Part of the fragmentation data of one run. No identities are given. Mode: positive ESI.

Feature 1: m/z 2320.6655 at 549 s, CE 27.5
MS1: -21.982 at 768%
[184.0737]=1000 [502.3297]=945
[597.4886]=872 [780.5502]=826
[575.5055]=689 [721.4792]=659
[198.0894]=604 [621.4887]=460
[478.3340]=395 [804.5649]=323
[1721.1044]=308 [1632.4620]=289
[663.0473]=254 [1388.2391]=253
[772.1558]=252 [648.7441]=251
[504.3374]=231 [443.2951]=223

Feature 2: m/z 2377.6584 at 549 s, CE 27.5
[184.0739]=1000 [2131.4412]=197
[2276.1682]=181 [2057.7910]=168
[1628.5750]=165 [1824.3458]=162
[388.5649]=123 [240.6088]=117
[313.1755]=106 [198.0892]=103
[182.3479]=88

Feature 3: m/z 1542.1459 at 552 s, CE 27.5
[184.0740]=1000 [125.0002]=37
[758.5720]=22

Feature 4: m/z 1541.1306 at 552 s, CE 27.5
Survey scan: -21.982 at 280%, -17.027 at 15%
[184.0739]=1000 [185.0773]=38
[125.0002]=35 [198.0895]=28
[146.9821]=23

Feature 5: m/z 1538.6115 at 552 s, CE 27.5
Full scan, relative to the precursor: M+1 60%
[597.4872]=1000 [146.9822]=727
[721.4801]=563 [780.5540]=474
[575.5057]=262 [598.4899]=130
[781.5563]=81 [198.0894]=79
[722.4864]=77 [184.0742]=55
[465.2386]=55 [576.5093]=39

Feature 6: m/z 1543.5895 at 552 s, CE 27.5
[184.0739]=1000 [185.0772]=70
[125.0001]=35

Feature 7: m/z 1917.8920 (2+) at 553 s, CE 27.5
[780.5543]=1000 [597.4874]=742
[721.4808]=598 [781.5579]=312
[575.5068]=182 [598.4907]=180
[722.4854]=156 [1538.1136]=76
[772.5891]=36 [1539.1211]=31
[576.5124]=30 [465.2424]=26
[721.3513]=25 [782.5659]=25
[2242.6160]=24

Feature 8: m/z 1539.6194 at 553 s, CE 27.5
[184.0740]=1000 [146.9823]=718
[597.4873]=624 [598.4907]=419
[721.4801]=292 [780.5544]=236
[722.4829]=234 [781.5566]=205
[575.5047]=168 [576.5087]=125
[198.0896]=102 [599.4912]=50
[782.5617]=45 [465.2371]=42
[125.0002]=31 [502.3279]=25
[723.4767]=24 [758.5685]=23

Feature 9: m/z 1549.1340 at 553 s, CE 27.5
[184.0739]=1000 [185.0777]=74
[124.9996]=34 [502.3340]=25
[198.0891]=24

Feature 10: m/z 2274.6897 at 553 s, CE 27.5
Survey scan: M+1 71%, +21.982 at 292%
[184.0740]=1000 [758.5739]=129
[198.0893]=32 [1836.0238]=30
[683.8091]=28 [418.4294]=25
[240.4758]=24

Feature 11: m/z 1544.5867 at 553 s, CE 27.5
[184.0740]=1000 [185.0775]=120
[125.0003]=32 [186.0783]=23

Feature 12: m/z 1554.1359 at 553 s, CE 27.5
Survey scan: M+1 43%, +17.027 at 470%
[184.0739]=1000 [502.3303]=172
[597.4874]=135 [146.9822]=131
[198.0898]=96 [598.4913]=83
[623.5023]=79 [721.4782]=57
[624.5036]=53 [780.5492]=52
[781.5570]=51 [806.5716]=44
[747.4979]=39 [575.5084]=38
[124.9996]=34 [185.0764]=33
[599.4967]=33 [722.4841]=32

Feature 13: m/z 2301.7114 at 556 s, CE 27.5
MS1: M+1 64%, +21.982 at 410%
[184.0739]=1000 [758.5710]=54
[597.4899]=47 [185.0767]=38
[198.0892]=38 [784.5958]=34
[780.5579]=28 [721.4772]=24
[598.4917]=22 [781.5618]=22
[1932.5878]=21 [722.4864]=21

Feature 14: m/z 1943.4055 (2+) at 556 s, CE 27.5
[780.5538]=1000 [597.4872]=665
[721.4805]=629 [806.5684]=558
[623.5032]=500 [747.4961]=400
[781.5583]=253 [575.5033]=148
[807.5674]=147 [598.4930]=130
[722.4823]=125 [748.5024]=96
[624.5065]=85 [601.5198]=80
[1564.1274]=77 [621.4880]=38
[745.4794]=37 [576.5113]=35

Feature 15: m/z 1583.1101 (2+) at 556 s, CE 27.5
[502.3310]=1000 [1190.8352]=497
[504.3446]=431 [1191.3190]=357
[503.3327]=354 [1203.8326]=273
[1583.1178]=231 [1190.3298]=202
[478.3305]=172 [505.3487]=170
[838.5058]=158 [806.5698]=139
[601.5228]=138 [758.5721]=137
[623.5017]=119 [780.5565]=116
[597.4852]=111 [721.4820]=107

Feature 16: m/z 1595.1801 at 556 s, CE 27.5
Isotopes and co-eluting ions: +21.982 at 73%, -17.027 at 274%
[184.0739]=1000 [185.0777]=124
[186.0783]=43 [198.0895]=34
[124.9997]=30 [502.3344]=26

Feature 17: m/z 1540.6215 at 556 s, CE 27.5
[184.0740]=1000 [146.9821]=64
[597.4879]=47 [125.0003]=38
[598.4917]=33 [198.0895]=29
[782.5674]=24 [721.4818]=23
[780.5517]=21

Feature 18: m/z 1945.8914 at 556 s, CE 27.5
[184.0740]=1000 [597.4877]=505
[146.9822]=504 [623.5029]=410
[721.4788]=269 [780.5531]=267
[598.4916]=245 [806.5691]=233
[624.5062]=219 [781.5575]=217
[747.4966]=212 [198.0894]=143
[722.4868]=141 [575.5051]=137
[807.5720]=134 [748.5009]=108
[576.5101]=90 [601.5199]=88

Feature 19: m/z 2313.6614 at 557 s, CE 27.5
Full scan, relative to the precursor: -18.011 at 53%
[184.0739]=1000 [597.4885]=232
[780.5504]=185 [721.4799]=113
[598.4937]=106 [623.5037]=98
[781.5562]=72 [198.0891]=71
[575.5048]=64 [624.5074]=57
[722.4843]=55 [806.5645]=45
[758.5795]=41 [1581.9907]=40
[1816.2148]=39 [185.0772]=38
[784.5846]=36 [1002.3583]=34

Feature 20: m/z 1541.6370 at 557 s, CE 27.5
[184.0739]=1000 [125.0003]=29
[198.0898]=20

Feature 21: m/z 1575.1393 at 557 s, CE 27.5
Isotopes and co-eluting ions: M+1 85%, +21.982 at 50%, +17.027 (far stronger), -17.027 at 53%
[184.0739]=1000 [185.0769]=64
[146.9818]=58 [502.3329]=53
[623.5031]=49 [125.0000]=33
[198.0900]=28 [307.9017]=20

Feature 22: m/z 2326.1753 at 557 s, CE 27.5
[184.0739]=1000 [597.4883]=231
[623.5036]=205 [780.5502]=159
[598.4905]=143 [721.4797]=142
[781.5531]=110 [806.5661]=102
[722.4852]=93 [624.5065]=89
[198.0893]=81 [747.4926]=76
[575.5038]=75 [748.5013]=60
[784.5877]=55 [807.5795]=49
[601.5215]=45 [625.5092]=31

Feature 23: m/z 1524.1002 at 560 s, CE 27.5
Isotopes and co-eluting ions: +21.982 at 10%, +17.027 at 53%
[184.0739]=1000 [185.0773]=63
[125.0002]=36

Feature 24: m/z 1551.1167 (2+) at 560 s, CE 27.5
[784.5872]=1000 [785.5891]=753
[597.4854]=513 [780.5563]=487
[721.4788]=387 [623.5005]=227
[806.5696]=190 [747.4948]=140
[575.5052]=108 [781.5601]=98
[722.4854]=91 [601.5251]=61
[598.4910]=60 [866.2289]=58
[621.4847]=51 [624.5273]=49
[874.9922]=48 [680.6157]=45

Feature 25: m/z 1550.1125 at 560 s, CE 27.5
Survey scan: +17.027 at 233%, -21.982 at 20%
[184.0739]=1000 [784.5857]=43
[125.0003]=31

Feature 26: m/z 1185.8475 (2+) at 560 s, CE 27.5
[623.5027]=1000 [806.5688]=653
[747.4967]=581 [597.4871]=500
[721.4797]=327 [780.5549]=315
[624.5067]=275 [601.5231]=195
[807.5707]=191 [748.4984]=187
[598.4911]=150 [781.5564]=129
[575.5054]=103 [722.4861]=72
[602.5279]=61 [465.2385]=49
[622.4979]=35 [576.5032]=28

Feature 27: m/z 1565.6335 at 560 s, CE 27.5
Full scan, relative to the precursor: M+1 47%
[184.0739]=1000 [146.9821]=702
[623.5029]=482 [597.4872]=428
[624.5056]=310 [598.4909]=292
[721.4783]=226 [747.4940]=216
[780.5522]=164 [806.5707]=163
[807.5723]=157 [748.4999]=153
[781.5539]=147 [722.4833]=147
[575.5037]=125 [601.5213]=101
[198.0897]=91 [576.5098]=82

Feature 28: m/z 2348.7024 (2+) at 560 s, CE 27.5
[806.5694]=1000 [780.5542]=612
[623.5032]=548 [747.4952]=514
[597.4877]=403 [721.4789]=312
[807.5707]=295 [781.5540]=205
[624.5052]=180 [601.5214]=148
[748.4990]=133 [598.4915]=124
[722.4855]=76 [1565.1614]=58
[1564.1439]=54 [465.2411]=47
[621.4932]=47 [4693.2065]=46

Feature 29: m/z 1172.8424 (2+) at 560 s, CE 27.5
[597.4870]=1000 [780.5536]=796
[721.4788]=678 [623.5024]=569
[806.5665]=361 [747.4984]=305
[781.5557]=285 [575.5052]=271
[598.4883]=246 [722.4803]=197
[624.5073]=191 [807.5776]=141
[601.5203]=140 [748.4993]=77
[198.0892]=52 [576.5142]=51
[721.5983]=45 [2139.7327]=44

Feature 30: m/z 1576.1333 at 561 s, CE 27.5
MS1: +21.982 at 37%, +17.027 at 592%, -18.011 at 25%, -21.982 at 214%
[184.0738]=1000 [146.9823]=320
[623.5018]=248 [597.4946]=155
[721.4830]=140 [747.4974]=116
[621.4868]=110 [780.5575]=92
[185.0779]=91 [624.5052]=76
[575.5217]=57 [388.5172]=50
[256.4699]=44 [258.9455]=44
[220.3141]=42 [124.1636]=34
[109.1012]=32

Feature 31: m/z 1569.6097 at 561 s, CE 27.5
[184.0740]=1000 [185.0774]=69
[125.0002]=30 [784.5866]=25
[785.5900]=24

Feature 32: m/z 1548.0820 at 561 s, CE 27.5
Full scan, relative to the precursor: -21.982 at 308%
[184.0740]=1000 [146.9822]=111
[623.5076]=77 [597.4878]=68
[185.0780]=57 [598.4896]=54
[624.5046]=45 [722.4813]=42
[576.5176]=36 [747.5001]=36
[808.5895]=33 [781.5735]=31
[1448.1088]=29 [836.8083]=28
[263.5778]=21 [326.5477]=20

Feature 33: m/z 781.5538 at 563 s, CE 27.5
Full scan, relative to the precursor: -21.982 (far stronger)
[146.9822]=1000 [184.0738]=508
[598.4903]=466 [86.0966]=332
[576.5086]=182 [722.4824]=83
[147.9856]=66 [597.4839]=55
[781.5516]=40 [81.0702]=35
[95.0858]=34 [87.1002]=31
[575.4997]=30 [67.0545]=24
[71.0732]=23

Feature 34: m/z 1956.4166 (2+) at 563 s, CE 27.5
[806.5675]=1000 [780.5550]=853
[597.4875]=831 [721.4792]=760
[623.5040]=723 [747.4963]=621
[807.5771]=358 [781.5605]=328
[598.4924]=260 [575.5059]=250
[624.5074]=229 [722.4841]=194
[748.5020]=186 [621.4882]=167
[601.5205]=134 [465.2387]=105
[1807.9218]=89 [647.4996]=87

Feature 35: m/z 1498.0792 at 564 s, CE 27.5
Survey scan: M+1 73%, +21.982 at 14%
[184.0738]=1000 [758.5679]=57
[507.3235]=39 [124.9994]=35
[264.2681]=32 [151.1160]=28
[254.1452]=28 [211.1078]=27

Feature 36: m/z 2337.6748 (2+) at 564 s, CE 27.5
[780.5534]=1000 [806.5709]=711
[623.5028]=577 [597.4856]=561
[781.5663]=474 [721.4780]=461
[747.4996]=356 [807.5754]=323
[722.4871]=318 [624.5056]=240
[598.4949]=223 [748.4938]=206
[2834.1206]=158 [575.5066]=126
[949.7599]=122 [404.0923]=103

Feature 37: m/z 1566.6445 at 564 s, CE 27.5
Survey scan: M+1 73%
[184.0739]=1000 [146.9822]=118
[624.5063]=63 [623.5018]=60
[598.4905]=52 [597.4870]=51
[721.4838]=30 [747.4932]=29
[748.4993]=28 [722.4797]=28
[780.5535]=27 [782.5698]=27
[125.0002]=25 [781.5580]=25
[198.0896]=23 [602.5251]=22
[808.5803]=21 [625.5104]=20

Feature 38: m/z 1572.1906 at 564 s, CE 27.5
[184.0739]=1000 [623.5008]=407
[146.9821]=297 [747.4953]=201
[806.5648]=182 [185.0775]=178
[597.4916]=91 [601.5262]=87
[186.0779]=70 [721.4844]=45
[1273.6829]=39 [1498.7302]=39
[480.4687]=36 [125.0000]=32
[413.0001]=31 [345.8041]=28
[228.0751]=27 [158.2404]=24

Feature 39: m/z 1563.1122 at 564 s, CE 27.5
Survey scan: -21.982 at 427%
[184.0741]=1000 [146.9823]=944
[597.4879]=568 [623.5024]=369
[721.4830]=301 [621.4870]=288
[598.4909]=271 [622.4917]=259
[575.5019]=191 [780.5500]=157
[747.4971]=153 [716.5259]=117
[465.2413]=114 [1188.9175]=98
[1172.4586]=97 [542.0058]=97
[806.5687]=96 [348.4162]=82

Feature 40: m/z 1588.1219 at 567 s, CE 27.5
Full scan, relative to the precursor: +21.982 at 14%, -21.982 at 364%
[184.0739]=1000 [647.5026]=493
[146.9822]=398 [597.4881]=300
[623.5056]=156 [771.5024]=122
[780.5603]=122 [721.4855]=108
[592.5361]=86 [621.4893]=73
[575.5054]=71 [806.5717]=66
[830.5731]=66 [570.5489]=57
[593.5405]=56 [198.0897]=51
[625.5178]=51 [125.0001]=50

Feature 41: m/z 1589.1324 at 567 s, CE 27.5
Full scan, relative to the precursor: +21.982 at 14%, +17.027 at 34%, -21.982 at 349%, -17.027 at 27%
[184.0739]=1000 [146.9822]=503
[647.5052]=368 [597.4856]=300
[648.5093]=229 [771.4949]=156
[598.4929]=148 [623.5052]=148
[772.5051]=143 [592.5318]=116
[624.5080]=99 [621.4888]=98
[747.5044]=91 [780.5549]=90
[721.4755]=89 [830.5709]=87
[806.5750]=85 [575.5065]=82

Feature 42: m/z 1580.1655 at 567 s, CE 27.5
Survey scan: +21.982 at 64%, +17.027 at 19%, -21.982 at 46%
[184.0739]=1000 [146.9823]=122
[597.4865]=56 [623.5029]=46
[592.5316]=45 [198.0890]=34
[125.0004]=28 [185.0765]=28
[545.3068]=22 [490.2496]=21

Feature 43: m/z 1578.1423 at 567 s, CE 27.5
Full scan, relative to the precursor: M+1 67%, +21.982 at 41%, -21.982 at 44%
[184.0739]=1000 [146.9821]=217
[597.4890]=74 [592.5358]=64
[623.4984]=59 [598.4933]=55
[716.5302]=52 [780.5536]=50
[185.0764]=48 [806.5732]=44
[747.4998]=41 [775.5951]=39
[549.7253]=36 [704.5056]=36
[198.0886]=36 [721.4742]=33
[298.3629]=28 [284.3487]=28

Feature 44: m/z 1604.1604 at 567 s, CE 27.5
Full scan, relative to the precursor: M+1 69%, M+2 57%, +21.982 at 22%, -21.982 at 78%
[184.0739]=1000 [146.9822]=146
[198.0895]=56 [647.5032]=45
[623.5052]=44 [597.4905]=40
[716.5298]=40 [1247.2909]=33
[125.0002]=33 [808.5873]=33
[962.7468]=33 [185.0774]=28
[571.1168]=27

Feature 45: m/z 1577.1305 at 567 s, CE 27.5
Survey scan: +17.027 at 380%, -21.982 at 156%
[184.0738]=1000 [146.9823]=174
[597.4889]=80 [623.5022]=72
[185.0771]=66 [647.5045]=65
[806.5653]=54 [198.0889]=51
[747.4990]=42 [598.4872]=38
[906.9551]=38 [593.5355]=37
[1104.0466]=36 [621.4763]=35
[450.9288]=34 [636.5043]=34
[368.2194]=33 [1163.2108]=32

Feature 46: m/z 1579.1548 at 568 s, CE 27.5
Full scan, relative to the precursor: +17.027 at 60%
[184.0739]=1000 [146.9825]=170
[592.5354]=91 [185.0772]=61
[198.0893]=50 [623.5060]=45
[788.9568]=42 [1030.1582]=40
[682.4503]=38 [753.6921]=37
[369.0550]=33 [376.2814]=31
[347.5424]=31 [168.0245]=25
[125.5548]=23 [122.5323]=21

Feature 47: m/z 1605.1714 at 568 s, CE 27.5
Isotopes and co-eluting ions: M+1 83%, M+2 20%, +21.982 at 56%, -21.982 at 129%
[184.0739]=1000 [146.9814]=100
[647.5023]=48 [951.6119]=43
[124.9996]=42 [185.0775]=41
[198.0897]=35 [592.5337]=34
[1296.4951]=30 [570.5479]=29
[578.9000]=28 [777.5974]=27
[653.6323]=24

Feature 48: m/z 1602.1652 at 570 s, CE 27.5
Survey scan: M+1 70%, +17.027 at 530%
[184.0739]=1000 [185.0774]=67
[146.9819]=49 [623.5027]=41
[198.0892]=37 [124.9997]=31
[647.5024]=25 [852.5505]=24

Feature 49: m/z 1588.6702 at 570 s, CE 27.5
[184.0739]=1000 [647.5016]=109
[146.9825]=106 [597.4818]=64
[185.0771]=62 [771.4949]=50
[198.0890]=46 [721.4797]=36
[648.5052]=34 [830.5773]=33
[124.9998]=31 [772.4926]=27
[623.5034]=26 [753.6144]=26
[511.3861]=21

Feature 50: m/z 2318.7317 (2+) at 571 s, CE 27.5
[402.7479]=1000 [349.1453]=968
[325.6819]=928 [406.5008]=902

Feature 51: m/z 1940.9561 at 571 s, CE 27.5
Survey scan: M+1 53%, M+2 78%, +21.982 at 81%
[184.0739]=1000 [669.8344]=82
[665.2673]=71 [606.9743]=69
[297.9937]=62 [146.9815]=61
[301.2323]=60 [284.9166]=55

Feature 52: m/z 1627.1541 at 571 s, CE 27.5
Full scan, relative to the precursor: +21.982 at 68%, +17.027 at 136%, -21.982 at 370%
[184.0740]=1000 [647.5034]=83
[185.0773]=66 [623.5008]=52
[146.9818]=52 [124.9998]=50
[1580.8441]=50 [771.4869]=39
[551.2430]=33 [242.0252]=32
[199.5925]=30 [279.9051]=28
[125.1981]=25 [149.7520]=22
[154.6365]=21

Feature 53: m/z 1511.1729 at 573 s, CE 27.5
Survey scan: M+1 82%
[184.0740]=1000 [125.0003]=24
[758.5712]=21

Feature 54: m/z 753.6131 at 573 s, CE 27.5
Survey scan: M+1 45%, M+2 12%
[184.0740]=1000 [86.0966]=33

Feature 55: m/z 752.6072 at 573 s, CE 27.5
[184.0740]=1000 [86.0967]=33

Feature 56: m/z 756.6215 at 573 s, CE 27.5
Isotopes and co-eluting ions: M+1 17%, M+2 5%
[184.0740]=1000 [185.0775]=338
[186.0784]=267 [86.0967]=47
[187.0817]=32 [91.9524]=26

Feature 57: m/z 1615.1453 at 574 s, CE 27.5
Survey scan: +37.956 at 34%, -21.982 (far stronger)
[184.0739]=1000 [647.5113]=99
[648.5073]=86 [771.4998]=72
[623.5087]=61 [146.9823]=53
[1557.9050]=52 [1510.1892]=51
[478.3303]=45 [585.7894]=44
[624.5079]=43 [488.2140]=41
[198.0905]=33 [114.4266]=29
[133.8728]=26 [160.8532]=26
[148.0233]=24 [117.5545]=23

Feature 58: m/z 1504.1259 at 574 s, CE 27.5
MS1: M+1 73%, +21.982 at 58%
[184.0739]=1000 [125.0001]=30
[654.1517]=27 [515.5634]=26
[1089.3867]=25 [1411.8376]=23
[1089.6305]=23 [869.6144]=22
[126.0599]=20 [341.0230]=20
[243.2332]=20 [266.4094]=20

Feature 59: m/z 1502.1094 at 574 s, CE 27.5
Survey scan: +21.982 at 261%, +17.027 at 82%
[184.0739]=1000 [185.0771]=118
[125.0000]=34 [186.0798]=33
[740.0919]=23 [566.3880]=22
[447.2220]=22

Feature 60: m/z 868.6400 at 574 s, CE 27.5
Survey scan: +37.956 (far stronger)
[184.0739]=1000 [91.9519]=297
[86.0967]=57 [427.9043]=40
[205.9850]=37 [375.1137]=36
[359.1335]=35 [392.1094]=35
[82.0360]=30 [185.1166]=30

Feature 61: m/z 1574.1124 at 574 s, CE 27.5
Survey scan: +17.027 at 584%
[184.0739]=1000 [185.0769]=55
[1273.6326]=32 [1037.3553]=31
[124.9999]=30 [808.5886]=29
[710.5318]=28 [465.8443]=28
[680.3622]=27 [430.0714]=26
[764.1810]=25 [493.4451]=23
[265.8010]=23 [323.0127]=22

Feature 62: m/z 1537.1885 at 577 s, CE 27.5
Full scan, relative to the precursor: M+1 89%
[184.0739]=1000 [125.0002]=31
[784.5860]=21 [753.6133]=20

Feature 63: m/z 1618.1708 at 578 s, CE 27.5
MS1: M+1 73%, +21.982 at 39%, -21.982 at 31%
[184.0738]=1000 [185.0772]=45
[125.0001]=33

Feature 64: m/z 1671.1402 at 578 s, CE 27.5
[184.0739]=1000 [185.0776]=44
[125.0001]=37 [784.5880]=21

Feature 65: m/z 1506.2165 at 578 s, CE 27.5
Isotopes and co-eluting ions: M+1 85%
[184.0738]=1000 [753.6160]=43
[125.0002]=28

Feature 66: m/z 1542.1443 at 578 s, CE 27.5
[184.0739]=1000 [125.0001]=26
[198.0891]=21 [758.5695]=21
[185.0778]=20

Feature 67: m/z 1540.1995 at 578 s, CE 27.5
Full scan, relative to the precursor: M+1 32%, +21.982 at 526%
[184.0738]=1000 [185.0773]=148
[186.0781]=50 [125.0001]=34

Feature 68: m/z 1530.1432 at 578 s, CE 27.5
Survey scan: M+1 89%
[184.0738]=1000 [124.9999]=25

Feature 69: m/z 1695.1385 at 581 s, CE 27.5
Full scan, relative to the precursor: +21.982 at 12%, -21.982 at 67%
[184.0738]=1000 [125.0003]=41
[808.5891]=38 [623.5002]=38
[624.5033]=28 [146.9819]=22

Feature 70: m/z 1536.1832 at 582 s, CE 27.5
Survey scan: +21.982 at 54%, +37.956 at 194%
[184.0739]=1000 [125.0006]=26

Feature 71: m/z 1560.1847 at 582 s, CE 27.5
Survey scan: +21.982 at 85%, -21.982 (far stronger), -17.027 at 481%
[184.0738]=1000 [185.0768]=52
[623.5039]=29 [1179.9792]=22
[1293.9718]=21 [124.9998]=20

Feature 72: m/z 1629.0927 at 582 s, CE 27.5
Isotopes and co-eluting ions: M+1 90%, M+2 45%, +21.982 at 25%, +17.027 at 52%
[184.0738]=1000 [601.5206]=855
[185.0775]=63 [265.2527]=61
[623.5041]=50 [1132.6602]=48
[866.9493]=43 [570.9183]=42
[263.2379]=38 [599.2623]=35
[171.9924]=27 [144.3736]=25
[125.0000]=25 [178.8918]=24
[135.1157]=24 [146.9798]=23

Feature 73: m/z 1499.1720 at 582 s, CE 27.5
[184.0739]=1000 [125.0005]=30
[185.0753]=25 [270.2918]=25
[465.9179]=24 [518.0078]=23
[725.5311]=23 [280.3015]=23
[198.0889]=23 [520.5533]=22
[253.0957]=22

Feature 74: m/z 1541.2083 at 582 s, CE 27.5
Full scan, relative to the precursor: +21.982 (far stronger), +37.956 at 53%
[184.0738]=1000 [185.0771]=120
[186.0787]=51 [125.0001]=26
[198.0896]=21

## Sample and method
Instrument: Thermo Q Exactive Orbitrap
Study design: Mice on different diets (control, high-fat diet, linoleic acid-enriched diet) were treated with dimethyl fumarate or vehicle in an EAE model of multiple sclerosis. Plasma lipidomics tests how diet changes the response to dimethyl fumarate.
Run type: pooled QC
Sample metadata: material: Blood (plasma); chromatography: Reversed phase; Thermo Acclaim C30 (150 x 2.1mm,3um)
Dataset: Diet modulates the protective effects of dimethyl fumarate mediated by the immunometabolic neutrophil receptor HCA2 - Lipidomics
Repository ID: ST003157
